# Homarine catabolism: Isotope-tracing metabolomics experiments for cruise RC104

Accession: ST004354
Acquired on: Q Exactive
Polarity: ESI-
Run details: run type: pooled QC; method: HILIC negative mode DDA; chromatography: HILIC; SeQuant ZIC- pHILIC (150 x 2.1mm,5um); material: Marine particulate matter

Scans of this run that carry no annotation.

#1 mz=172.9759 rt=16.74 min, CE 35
{65.0132, 5}
{74.9925, 51}
{90.9701, 16}
{91.0289, 3}
{105.0445, 2}
{119.0239, 4}
{131.0353, 3}
{132.0555, 7}
{132.9832, 100}
{133.9839, 3}
{146.0349, 6}
{146.0715, 3}
{154.9469, 8}
{154.9587, 17}
{172.9760, 92}

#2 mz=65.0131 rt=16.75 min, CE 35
{64.0054, 3}
{64.9690, 1}
{65.0133, 100}

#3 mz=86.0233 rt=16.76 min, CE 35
{59.0613, 8}
{69.5628, 7}
{69.5761, 7}
{72.4608, 7}
{76.5555, 7}
{76.8911, 7}
{78.1575, 7}
{86.0234, 100}

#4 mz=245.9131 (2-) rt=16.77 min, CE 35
{74.9925, 76}
{75.9934, 13}
{106.4158, 11}
{121.2488, 11}
{123.6925, 13}
{219.9337, 45}
{219.9447, 21}
{220.4338, 17}
{226.9017, 12}
{228.4512, 16}
{228.9502, 11}
{229.4501, 11}
{232.9229, 100}
{232.9333, 13}
{233.4239, 40}
{241.4409, 18}
{241.9399, 20}
{245.9133, 28}
{254.4308, 15}
{254.9300, 33}
{378.7930, 14}
{453.7146, 13}

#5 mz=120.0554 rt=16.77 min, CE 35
{65.0132, 3}
{72.9017, 2}
{79.0289, 3}
{93.0444, 2}
{94.0314, 1}
{94.9918, 7}
{105.0322, 2}
{120.0555, 100}

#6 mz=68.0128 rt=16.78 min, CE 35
{50.0024, 37}
{65.9972, 3}
{68.0129, 100}

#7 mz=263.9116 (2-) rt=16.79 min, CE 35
{74.9925, 16}
{202.9476, 18}
{215.9369, 73}
{216.4374, 15}
{218.2553, 38}
{224.9308, 13}
{224.9423, 92}
{224.9535, 17}
{225.4431, 41}
{228.9268, 26}
{237.9204, 15}
{237.9324, 100}
{238.4322, 35}
{250.4118, 18}
{250.9090, 48}
{250.9223, 69}
{251.4232, 20}
{259.4279, 28}
{259.9260, 54}
{263.9118, 25}
{272.4182, 20}
{272.9177, 15}

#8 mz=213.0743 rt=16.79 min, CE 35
{63.9611, 10}
{64.9690, 21}
{65.9683, 2}
{66.9648, 1}
{92.0493, 3}
{93.0526, 3}
{136.0426, 3}
{137.0460, 1}
{141.0004, 3}
{142.0040, 5}
{146.0963, 1}
{147.0997, 7}
{148.1120, 2}
{149.1154, 11}
{156.0115, 2}
{157.0152, 2}
{213.0778, 100}

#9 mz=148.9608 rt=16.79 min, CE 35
{74.9925, 64}
{90.9700, 2}
{106.0398, 2}
{148.9608, 100}

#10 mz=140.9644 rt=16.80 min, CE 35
{63.9612, 6}
{74.9925, 100}
{140.9647, 3}

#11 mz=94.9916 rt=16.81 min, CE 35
{76.9687, 100}
{94.9917, 36}

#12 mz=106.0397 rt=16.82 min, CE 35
{64.0180, 12}
{65.0133, 17}
{79.0289, 1}
{106.0398, 100}

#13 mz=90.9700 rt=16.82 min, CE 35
{50.0024, 4}
{59.9660, 1}
{60.0589, 1}
{63.9836, 1}
{74.9895, 8}
{80.0204, 1}
{90.9701, 100}

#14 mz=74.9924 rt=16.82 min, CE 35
{74.9925, 100}

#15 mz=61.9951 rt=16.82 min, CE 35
{60.9919, 1}
{61.9871, 100}
{61.9951, 36}

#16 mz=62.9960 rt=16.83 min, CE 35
{60.9919, 1}
{62.9961, 100}

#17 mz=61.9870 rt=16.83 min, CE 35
{60.9919, 1}
{61.9871, 100}
{61.9951, 35}

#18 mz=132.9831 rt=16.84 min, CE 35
{65.0133, 2}
{74.9925, 8}
{82.0397, 1}
{91.0288, 2}
{92.0241, 1}
{92.0321, 1}
{93.0001, 3}
{106.0398, 2}
{132.9832, 100}

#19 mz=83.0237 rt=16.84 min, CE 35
{65.0133, 1}
{83.0238, 100}

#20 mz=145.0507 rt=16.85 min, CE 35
{65.0132, 5}
{77.0132, 9}
{91.0287, 5}
{100.9247, 19}
{106.0781, 4}
{118.0399, 100}
{145.0508, 39}

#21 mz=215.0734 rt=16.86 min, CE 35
{64.9690, 1}
{65.9570, 12}
{66.9648, 22}
{74.9925, 3}
{92.0493, 3}
{93.0527, 4}
{132.9832, 3}
{138.0383, 3}
{139.0419, 1}
{142.9964, 4}
{143.9997, 7}
{144.0079, 4}
{147.0998, 9}
{148.9609, 19}
{149.1155, 14}
{158.0073, 2}
{159.0108, 2}
{171.0193, 1}
{174.9403, 5}
{188.9538, 2}
{192.9507, 3}
{215.0736, 100}

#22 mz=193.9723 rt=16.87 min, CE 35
{56.0139, 2}
{57.9274, 2}
{61.9870, 7}
{63.9890, 3}
{73.9251, 1}
{74.9923, 2}
{93.9648, 2}
{104.0592, 2}
{136.9389, 15}
{193.9723, 100}

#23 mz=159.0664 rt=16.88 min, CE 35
{65.0132, 50}
{74.9925, 65}
{76.9900, 16}
{78.9176, 100}
{89.0132, 7}
{90.0084, 6}
{90.9699, 8}
{91.0288, 14}
{92.9661, 5}
{93.0525, 13}
{105.0444, 5}
{106.0398, 73}
{115.0753, 5}
{116.0241, 5}
{118.0398, 27}
{118.9408, 12}
{119.0476, 17}
{132.0189, 5}
{132.0556, 52}
{132.9832, 8}
{135.9814, 7}
{159.0666, 67}

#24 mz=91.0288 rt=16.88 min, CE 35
{50.0024, 26}
{59.9661, 2}
{60.9239, 3}
{64.0054, 3}
{64.0181, 4}
{70.0374, 2}
{74.9895, 33}
{91.0289, 100}

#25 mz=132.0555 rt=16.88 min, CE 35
{50.0024, 2}
{64.0180, 6}
{65.0132, 16}
{67.0289, 65}
{74.9925, 14}
{81.0445, 20}
{90.0338, 4}
{91.0289, 100}
{92.9999, 4}
{105.0445, 33}
{106.0397, 4}
{132.0555, 95}

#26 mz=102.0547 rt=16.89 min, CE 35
{73.0282, 86}
{75.9673, 12}
{94.0254, 11}
{102.0548, 100}

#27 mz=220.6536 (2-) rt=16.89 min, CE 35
{55.8325, 7}
{60.9919, 8}
{74.9926, 100}
{75.9934, 8}
{103.9336, 7}
{103.9376, 8}
{127.0747, 7}
{136.8917, 8}
{151.6257, 7}
{179.2401, 7}
{185.9597, 11}
{190.9740, 12}
{207.9474, 17}
{208.4487, 12}
{216.9534, 17}
{229.9302, 10}
{233.9062, 8}
{233.9336, 18}
{242.9391, 15}
{288.9592, 9}
{314.8797, 15}
{314.9382, 12}

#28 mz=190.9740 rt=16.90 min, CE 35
{74.9925, 1}
{90.9701, 2}
{132.9831, 2}
{134.9808, 1}
{150.9584, 2}
{164.9385, 6}
{172.9636, 1}
{190.9741, 100}

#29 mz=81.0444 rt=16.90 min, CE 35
{64.0181, 4}
{65.0133, 17}
{75.8924, 1}
{81.0445, 100}

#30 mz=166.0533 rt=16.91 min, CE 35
{71.0550, 1}
{74.9925, 3}
{79.9561, 47}
{80.9639, 3}
{81.0444, 2}
{82.0398, 4}
{90.0085, 1}
{97.0395, 5}
{109.0396, 2}
{122.0317, 3}
{123.0554, 2}
{123.0666, 2}
{124.0505, 9}
{125.0341, 2}
{126.9345, 1}
{127.9316, 1}
{139.0501, 2}
{166.0535, 100}

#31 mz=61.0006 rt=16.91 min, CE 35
{60.9918, 100}

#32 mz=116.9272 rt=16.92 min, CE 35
{59.0125, 1}
{73.0281, 3}
{76.9900, 1}
{90.0084, 3}
{99.9245, 19}
{116.9273, 100}

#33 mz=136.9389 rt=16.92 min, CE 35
{64.9817, 1}
{65.9972, 1}
{67.0288, 1}
{77.0132, 1}
{78.9577, 7}
{93.0333, 1}
{94.0749, 1}
{109.0393, 1}
{127.0794, 1}
{134.9807, 1}
{136.9389, 100}

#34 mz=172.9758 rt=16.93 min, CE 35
{65.0133, 5}
{67.0289, 4}
{74.9925, 49}
{81.0445, 2}
{90.9701, 15}
{91.0289, 4}
{106.0398, 3}
{119.0239, 4}
{131.0351, 2}
{132.0555, 11}
{132.9832, 100}
{133.9839, 3}
{146.0351, 7}
{146.0713, 4}
{154.9468, 8}
{154.9588, 17}
{172.9760, 90}

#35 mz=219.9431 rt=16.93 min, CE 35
{74.9925, 100}
{98.9493, 13}
{120.1243, 13}
{132.1035, 15}
{154.8289, 16}
{217.2518, 92}

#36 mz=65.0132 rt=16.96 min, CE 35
{64.0054, 2}
{64.9689, 1}
{65.0132, 100}

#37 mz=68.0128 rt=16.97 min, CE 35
{50.0024, 36}
{65.9972, 3}
{68.0129, 100}

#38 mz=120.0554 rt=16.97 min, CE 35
{61.9871, 1}
{63.9225, 1}
{65.0132, 3}
{65.9973, 1}
{79.0289, 5}
{93.0083, 1}
{93.0331, 1}
{94.9918, 6}
{105.0319, 2}
{115.1100, 1}
{120.0555, 100}

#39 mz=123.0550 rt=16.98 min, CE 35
{58.0286, 21}
{64.0181, 15}
{65.0133, 12}
{74.9650, 5}
{79.0292, 5}
{81.0445, 100}
{82.0285, 35}
{82.8851, 4}
{83.0441, 4}
{95.0603, 8}
{95.9574, 5}
{96.0441, 10}
{123.0552, 99}

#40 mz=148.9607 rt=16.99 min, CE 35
{74.9925, 58}
{75.9932, 2}
{106.0397, 2}
{148.9608, 100}

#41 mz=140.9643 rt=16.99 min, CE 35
{63.9611, 5}
{74.9925, 100}
{75.9932, 2}

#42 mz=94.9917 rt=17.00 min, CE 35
{76.9688, 100}
{94.9917, 41}

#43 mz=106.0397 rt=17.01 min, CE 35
{64.0180, 10}
{65.0133, 14}
{79.0289, 1}
{106.0398, 100}

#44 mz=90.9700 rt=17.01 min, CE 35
{50.0024, 6}
{59.9661, 1}
{74.9895, 9}
{88.0241, 1}
{90.9701, 100}

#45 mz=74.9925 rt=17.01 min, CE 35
{74.9925, 100}

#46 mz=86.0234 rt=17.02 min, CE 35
{51.6806, 7}
{60.8515, 8}
{61.5830, 9}
{69.6475, 9}
{72.8350, 6}
{80.3984, 6}
{86.0234, 100}

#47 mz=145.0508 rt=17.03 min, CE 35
{58.9310, 3}
{59.0531, 4}
{63.8957, 4}
{63.9364, 3}
{63.9384, 3}
{64.0181, 5}
{65.0132, 8}
{68.9376, 4}
{77.0133, 12}
{100.9247, 14}
{118.0398, 100}
{145.0510, 49}

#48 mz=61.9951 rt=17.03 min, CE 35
{60.9919, 1}
{61.9871, 100}
{61.9952, 35}

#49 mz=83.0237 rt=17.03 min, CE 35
{65.0133, 1}
{83.0238, 100}

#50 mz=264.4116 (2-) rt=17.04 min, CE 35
{74.9924, 36}
{203.4476, 29}
{215.9370, 47}
{216.4372, 76}
{216.9362, 43}
{224.9417, 75}
{225.4426, 71}
{225.9412, 69}
{228.9268, 27}
{229.4272, 24}
{237.9321, 69}
{238.4325, 64}
{238.9313, 64}
{238.9477, 35}
{250.9083, 35}
{250.9217, 52}
{251.4221, 85}
{251.9216, 67}
{259.9268, 47}
{260.4265, 26}
{290.9218, 100}
{308.9324, 70}

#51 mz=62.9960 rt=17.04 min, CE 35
{60.9919, 1}
{62.9961, 100}

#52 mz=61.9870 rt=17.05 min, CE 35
{60.9919, 1}
{61.9871, 100}
{61.9952, 35}

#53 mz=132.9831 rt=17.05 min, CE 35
{65.0132, 1}
{74.9925, 9}
{91.0289, 1}
{92.0241, 1}
{93.0000, 3}
{106.0397, 1}
{132.9832, 100}

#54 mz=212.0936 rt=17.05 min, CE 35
{63.9612, 49}
{64.9690, 100}
{92.0493, 29}
{93.0333, 3}
{134.0270, 3}
{136.0426, 23}
{141.0004, 37}
{146.0964, 35}
{148.1121, 56}
{156.0115, 19}

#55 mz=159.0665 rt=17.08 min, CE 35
{65.0132, 54}
{65.9973, 6}
{74.9925, 75}
{76.9901, 18}
{78.9176, 100}
{89.0132, 6}
{90.0083, 10}
{90.9700, 7}
{91.0287, 11}
{93.0526, 19}
{106.0398, 96}
{116.0242, 8}
{118.0398, 31}
{118.9408, 14}
{119.0477, 20}
{132.0193, 8}
{132.0555, 71}
{132.9830, 9}
{133.0400, 7}
{135.9815, 12}
{144.0429, 7}
{159.0665, 86}

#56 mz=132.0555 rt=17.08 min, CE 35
{50.0024, 5}
{58.0285, 3}
{63.9731, 2}
{64.0181, 5}
{65.0132, 15}
{67.0289, 66}
{74.9925, 22}
{77.0133, 3}
{81.0445, 21}
{91.0289, 100}
{93.0001, 2}
{102.9227, 2}
{105.0445, 35}
{106.0398, 3}
{132.0555, 82}

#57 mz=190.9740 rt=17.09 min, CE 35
{74.9925, 1}
{90.9700, 2}
{108.0554, 1}
{132.9833, 2}
{150.9583, 2}
{164.9385, 6}
{172.9630, 1}
{190.9740, 100}

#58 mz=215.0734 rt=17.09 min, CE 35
{64.9690, 1}
{65.9570, 11}
{66.9648, 21}
{74.9925, 3}
{92.0493, 2}
{93.0526, 4}
{132.9830, 3}
{138.0385, 3}
{139.0417, 2}
{142.9962, 4}
{143.9998, 5}
{144.0075, 3}
{147.0998, 8}
{148.9608, 19}
{149.1154, 12}
{158.0072, 2}
{159.0109, 3}
{174.9403, 5}
{188.9534, 2}
{192.9508, 3}
{192.9712, 1}
{215.0734, 100}

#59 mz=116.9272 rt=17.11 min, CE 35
{73.0283, 2}
{90.0085, 4}
{99.9246, 21}
{116.9274, 100}

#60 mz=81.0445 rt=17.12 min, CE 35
{64.0179, 5}
{65.0132, 21}
{81.0445, 100}

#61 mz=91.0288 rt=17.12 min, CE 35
{50.0024, 26}
{59.9659, 3}
{64.0179, 3}
{64.0560, 3}
{74.9895, 36}
{76.1037, 2}
{86.0579, 2}
{91.0288, 100}

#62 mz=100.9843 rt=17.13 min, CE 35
{56.9945, 41}
{57.0333, 15}
{58.0286, 71}
{60.9918, 18}
{72.9755, 13}
{74.0898, 11}
{74.9925, 100}
{86.0226, 14}
{87.0123, 13}

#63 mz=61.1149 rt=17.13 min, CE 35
{60.9918, 100}
